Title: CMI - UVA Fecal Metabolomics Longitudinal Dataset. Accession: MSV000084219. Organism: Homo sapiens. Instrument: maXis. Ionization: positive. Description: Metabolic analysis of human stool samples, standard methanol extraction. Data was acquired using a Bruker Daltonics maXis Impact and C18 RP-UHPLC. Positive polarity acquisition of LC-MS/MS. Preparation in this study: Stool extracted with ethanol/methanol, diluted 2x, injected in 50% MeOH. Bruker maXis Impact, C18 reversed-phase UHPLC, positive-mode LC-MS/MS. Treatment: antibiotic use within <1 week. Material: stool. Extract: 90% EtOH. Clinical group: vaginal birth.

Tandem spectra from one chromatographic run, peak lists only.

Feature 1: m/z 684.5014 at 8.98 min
# 20-100%
87.044 99.080 108.086 115.075 117.091 137.107 175.133 233.175
# 0-20%
101.096 116.081

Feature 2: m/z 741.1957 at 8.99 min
# 20-100%
117.091 167.058 221.087 239.097 299.065 300.064 359.030 429.090 503.114 737.591

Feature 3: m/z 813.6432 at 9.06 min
# 20-100%
813.644
# 0-20%
149.132 153.140 225.040 247.829 283.261 309.139 355.078 764.520 809.590

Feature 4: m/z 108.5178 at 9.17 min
# 20-100%
88.005 97.009 106.015
# 0-20%
97.999

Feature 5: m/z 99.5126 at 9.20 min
# 20-100%
88.004 97.010
# 0-20%
78.998 83.049 83.938 98.002

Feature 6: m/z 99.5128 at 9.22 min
# 20-100%
78.999 88.004 97.009
# 0-20%
75.945 89.007

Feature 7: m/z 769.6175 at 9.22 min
# 20-100%
769.620
# 0-20%
213.008 305.168 309.277 389.250 454.315 513.369 671.407 766.524 766.595

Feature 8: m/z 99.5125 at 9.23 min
# 20-100%
88.005 97.009 98.006
# 0-20%
78.997 79.994 89.001 97.115 97.951

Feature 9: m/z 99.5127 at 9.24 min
# 20-100%
89.002 97.010 98.005
# 0-20%
79.992 88.007

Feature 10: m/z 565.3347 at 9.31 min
# 20-100%
565.337
# 0-20%
123.123 282.285 309.328 310.312 311.322 338.129 379.816 421.221 563.272

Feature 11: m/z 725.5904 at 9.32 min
# 20-100%
725.591
# 0-20%
108.085 111.117 237.113 327.087 469.343 494.775 495.267 608.413 723.646

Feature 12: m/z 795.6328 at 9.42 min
# 20-100%
792.595 793.607 795.631
# 0-20%
117.090 137.112 283.264 310.275 380.251 464.289 525.350

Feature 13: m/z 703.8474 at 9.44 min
# 20-100%
108.087 117.092 175.133 283.266
# 0-20%
87.043 99.082 115.076 137.108 157.123 284.267

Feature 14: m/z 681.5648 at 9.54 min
# 20-100%
365.137 681.565
# 0-20%
135.115 283.269 284.265 309.283 337.108 338.110 366.148 367.153

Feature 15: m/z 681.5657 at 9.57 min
# 20-100%
681.564
# 0-20%
97.101 117.089 151.044 283.271 309.284 337.106 338.110 365.138 366.145

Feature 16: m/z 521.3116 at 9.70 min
# 20-100%
299.065 521.309
# 0-20%
97.065 184.092 210.007 223.062 281.055 300.062 349.197 519.294

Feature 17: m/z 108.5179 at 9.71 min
# 20-100%
88.005 91.936 97.009 106.013 107.012

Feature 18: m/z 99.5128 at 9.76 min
# 20-100%
78.998 88.005 89.002 97.008
# 0-20%
76.931

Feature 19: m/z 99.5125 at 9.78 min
# 20-100%
88.005 89.005 97.010 98.008
# 0-20%
79.001 87.989 94.006 97.101

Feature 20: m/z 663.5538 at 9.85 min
# 20-100%
663.556
# 0-20%
99.080 117.093 147.119 283.270 284.268 327.077 355.285 383.143 495.277

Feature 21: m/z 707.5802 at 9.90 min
# 20-100%
365.134 707.579
# 0-20%
87.044 108.086 115.076 117.091 118.093 175.136 366.139 648.102

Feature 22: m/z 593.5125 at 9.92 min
# 20-100%
593.508
# 0-20%
93.071 190.998 208.035 223.064 299.061 308.296 326.305 355.082 591.500

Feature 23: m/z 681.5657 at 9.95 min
# 20-100%
337.106 365.136 681.563
# 0-20%
272.261 291.234 309.287 338.110 339.122 366.138 371.207

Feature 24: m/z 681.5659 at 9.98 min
# 20-100%
337.108 338.108 365.139 681.569
# 0-20%
108.088 193.116 309.281 366.140 369.349 401.279
